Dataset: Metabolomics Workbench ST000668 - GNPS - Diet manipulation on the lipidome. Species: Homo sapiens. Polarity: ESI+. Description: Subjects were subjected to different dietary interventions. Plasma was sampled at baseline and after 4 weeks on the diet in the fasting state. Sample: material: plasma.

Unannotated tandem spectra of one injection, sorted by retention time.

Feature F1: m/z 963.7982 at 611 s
59.0628;53  573.4856;368  575.5011;999  577.5144;71  599.5013;534  601.5159;373  855.7383;139  872.7646;172  963.8074;770

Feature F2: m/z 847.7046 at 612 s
263.2361;49  547.4692;451  548.4727;526  549.4836;995  550.4865;999  551.4990;40  552.5052;51  573.4842;801  574.4872;886  575.4996;705  576.5021;810  578.5190;54  601.5161;330  602.5198;541  812.7166;56  830.7274;330  845.0386;65

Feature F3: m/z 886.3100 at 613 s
581.8326;277  588.5008;83  600.5006;45  613.8875;139  851.7067;999  868.7400;47

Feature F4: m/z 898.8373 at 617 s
261.2205;41  263.2363;80  337.2727;49  339.2884;63  575.5005;88  599.4979;980  601.5129;999  603.1187;64  603.5282;332  625.5152;76  863.7446;125  881.7516;930  895.9020;72

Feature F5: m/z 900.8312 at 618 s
575.4988;43  576.5043;74  577.5084;80  599.5001;200  600.5048;657  601.5104;999  602.5202;806  603.5237;953  604.5355;190  605.5384;211  626.5199;69  627.5234;100  865.7498;81  877.7199;197  883.7621;809  897.8981;64

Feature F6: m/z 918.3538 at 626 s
612.8839;249  613.8883;897  614.8970;270  918.3466;999

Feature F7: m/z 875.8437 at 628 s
263.2364;77  265.2519;41  575.4988;797  576.5022;995  577.5136;800  578.5172;836  601.5142;819  602.5178;999  603.5342;141  604.5327;275  840.7477;85  858.7576;492  872.9808;90

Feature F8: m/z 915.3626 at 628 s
609.8655;77  610.8716;924  611.8784;999  612.8844;598  613.8898;203  879.7386;217

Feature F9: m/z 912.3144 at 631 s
577.5167;91  599.5015;191  601.5168;999  603.5319;728  607.8513;108  608.8584;123  609.8648;104  610.8706;79  611.8786;51  627.5311;124  883.7706;87  894.8592;63  900.7990;71  912.3132;575

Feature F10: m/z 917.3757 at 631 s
611.8781;99  612.8830;999  613.8902;678  614.8945;58

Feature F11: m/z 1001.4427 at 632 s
102.1282;115  612.8834;357  613.8911;188  917.3428;290  984.8929;999  985.4097;201  1001.4374;678

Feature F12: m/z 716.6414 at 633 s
369.3510;999  370.3540;281  371.3575;156  664.5998;83

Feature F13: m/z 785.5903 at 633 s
184.0723;141  369.3509;999  370.3534;900  371.3565;514  664.5931;114  716.6205;525  785.5948;271

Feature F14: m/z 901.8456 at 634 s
577.5178;95  578.5216;165  599.5023;69  600.5062;146  601.5175;599  602.5202;999  603.5336;396  604.5358;723  627.5330;48  628.5372;122  864.7911;62  866.7648;44  884.7769;360

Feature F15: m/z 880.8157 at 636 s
551.5001;425  577.5159;693  578.5200;66  579.5228;175  580.5257;207  581.5287;120  604.5332;29  605.5396;90  606.5412;115  607.5437;83  880.8090;999

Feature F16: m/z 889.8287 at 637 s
264.2678;64  575.5005;116  576.5030;96  577.5178;49  578.5182;48  589.5168;999  590.5193;910  591.5309;703  592.5350;580  601.5154;577  602.5195;545  603.5315;281  604.5352;261  614.6232;45  615.5319;145  615.6243;43  616.5338;137  870.8588;147  871.7744;67  871.8613;379  872.7736;132  880.8107;145

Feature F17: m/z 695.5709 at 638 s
369.3490;76  577.5167;999  673.5854;159  695.5702;454

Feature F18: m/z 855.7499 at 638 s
523.4724;66  551.5010;999  577.5163;277  579.5321;47  673.5884;56  695.5690;243  824.7650;620

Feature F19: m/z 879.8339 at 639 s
575.5001;48  577.5153;506  578.5209;532  579.5243;999  580.5272;702  603.5315;327  604.5366;261  605.5399;574  606.5434;467  862.7808;50

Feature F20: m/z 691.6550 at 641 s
369.3506;974  370.3545;999

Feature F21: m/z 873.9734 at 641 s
369.3495;801  370.3534;999  691.6155;390

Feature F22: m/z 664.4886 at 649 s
361.3082;109  369.3501;907  373.3076;86  386.3778;45  649.5876;999

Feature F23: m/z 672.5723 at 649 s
303.2270;30  304.2297;14  361.3098;33  369.3495;233  373.3115;20  649.5883;301  664.4520;28  664.5958;15  672.5728;999

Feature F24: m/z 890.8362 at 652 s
577.5172;999  579.5328;784  589.5158;97  591.5328;830  593.5464;58  603.5321;400  605.5480;924  617.5483;185  878.8120;455

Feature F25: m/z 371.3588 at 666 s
135.1165;40  147.1157;121  161.1321;105  175.1481;49  369.3512;999  371.3581;204

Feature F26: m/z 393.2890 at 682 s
57.0705;102  71.0981;55  121.0302;50  122.0314;93  134.1027;67  136.1234;45  148.1194;79  149.0232;999  150.0249;904  151.0277;472  161.1341;52  167.0357;114  168.0357;115  169.0422;105  176.1545;66  281.1637;127  315.2976;54  371.2444;87  371.2945;62  371.3554;701  393.2935;278

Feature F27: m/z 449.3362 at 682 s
59.0625;999  148.1204;45  149.0231;865  150.0271;652  151.0279;508  167.0314;85  168.0361;112  169.0432;155  191.0727;78  192.0767;57  209.0936;80  210.0862;67  268.2606;50  280.1616;107  281.1673;124  371.3596;821  393.2908;322  449.3296;78

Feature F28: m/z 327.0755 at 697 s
121.0296;50  130.1580;553  137.0257;78  149.0226;999  152.0620;67  167.0388;40  191.0685;147  209.0790;117  327.0779;361

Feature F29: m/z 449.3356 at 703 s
59.0624;999  449.3401;788

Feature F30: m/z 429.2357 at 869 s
59.0604;9  88.1124;14  137.0921;14  163.1101;19  165.0901;149  371.1559;17  383.3286;216  384.3362;26  429.2378;999
